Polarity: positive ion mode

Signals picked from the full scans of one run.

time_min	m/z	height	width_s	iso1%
0.09	111.026	1.1e1	5	-
0.12	158.007	1.8e1	4	-
0.15	258.892	1.1e1	5	-
0.19	142.960	1.2e1	3	-
0.25	111.029	1.2e1	5	-
0.26	145.939	2.9e1	6	-
0.26	135.952	1.5e1	3	-
0.27	142.966	1.7e1	2	-
0.29	186.960	2.6e1	5	-
0.30	118.943	1.5e1	11	-
0.30	112.967	1.0e1	5	-
0.31	117.937	2.1e1	10	-
0.31	158.009	1.3e1	5	-
0.32	182.965	1.1e1	3	-
0.35	114.976	1.4e1	6	-
0.37	143.961	1.8e1	3	-
0.37	135.949	1.6e1	3	-
0.37	158.013	1.4e1	5	-
0.38	130.971	4.3e1	24	-
0.42	158.008	1.6e1	3	-
0.43	115.968	1.1e1	3	-
0.44	195.921	1.0e1	7	-
0.45	186.964	2.2e1	5	-
0.46	145.932	2.1e1	9	-
0.47	112.962	1.3e1	11	-
0.51	114.971	1.2e1	3	-
0.51	107.953	1.2e1	11	-
0.52	143.965	2.1e1	16	-
0.52	139.969	1.1e1	4	-
0.54	158.007	1.9e1	9	-
0.55	145.935	2.4e1	8	-
0.55	112.961	1.2e1	9	-
0.58	142.968	1.4e1	4	-
0.58	135.955	1.3e1	6	-
0.60	113.966	4.0e1	5	-
0.63	117.941	2.4e1	11	-
0.66	139.976	1.1e1	2	-
0.67	186.964	2.0e1	4	-
0.69	146.172	3.2e1	2	-
0.69	115.993	3.2e1	3	-
0.70	525.912	4.8e1	3	-
0.70	296.949	4.8e1	3	-
0.70	100.027	4.3e1	4	-
0.70	123.048	2.8e1	4	-
0.70	153.037	2.5e1	4	-
0.70	785.829	2.5e1	3	-
0.70	582.906	2.1e1	3	-
0.70	203.926	1.8e1	4	-
0.70	245.874	1.4e1	3	-
0.70	599.824	1.4e1	3	-
0.71	496.914	4.9e1	2	-
0.71	416.868	4.3e1	3	-
0.71	110.268	3.9e1	2	-
0.71	133.004	3.5e1	3	-
0.71	117.951	3.5e1	4	-
0.71	452.910	3.4e1	4	-
0.71	298.952	2.3e1	4	-
0.71	485.863	1.9e1	3	-
0.71	105.967	1.5e1	3	-
0.72	244.874	5.2e1	4	-
0.72	412.922	4.4e1	4	-
0.72	265.940	2.5e1	3	-
0.72	678.823	1.9e1	3	-
0.73	105.007	2.9e1	4	-
0.78	1242.449	4.6e1	3	-
0.79	947.577	5.4e1	3	-
0.79	956.538	5.2e1	3	-
0.79	1454.333	4.9e1	3	-
0.79	1128.451	4.7e1	3	-
0.79	936.554	4.5e1	4	-
0.79	1190.451	4.4e1	3	-
0.79	866.604	4.4e1	3	-
0.79	1167.466	4.1e1	3	-
0.79	1276.428	3.8e1	2	-
0.79	1083.490	4.9e1	3	-
0.79	1050.509	4.9e1	3	-
0.79	1218.440	4.3e1	2	-
0.86	418.935	1.8e1	5	-
0.87	118.090	5.2e1	2	-
0.87	203.058	4.5e1	4	-
0.87	130.968	1.3e1	4	-
0.87	114.976	1.2e1	3	-
0.88	249.042	3.9e1	4	-
0.88	221.035	1.5e1	4	-
0.89	159.058	3.7e1	3	-
0.92	157.054	3.7e1	3	-
0.92	143.037	1.7e1	8	-
0.93	264.029	4.9e1	8	-
0.93	134.049	4.6e1	6	-
0.93	1579.514	4.6e1	3	-
0.93	696.729	3.8e1	3	-
0.93	189.044	2.9e1	15	-
0.93	204.096	2.4e1	3	-
0.93	225.022	1.6e1	5	-
0.94	1189.452	5.4e1	4	-
0.94	1043.384	2.5e1	2	-
0.94	129.020	1.5e1	5	-
0.95	713.198	5.1e1	3	-
0.95	136.064	4.9e1	3	-
0.95	115.042	4.3e1	5	-
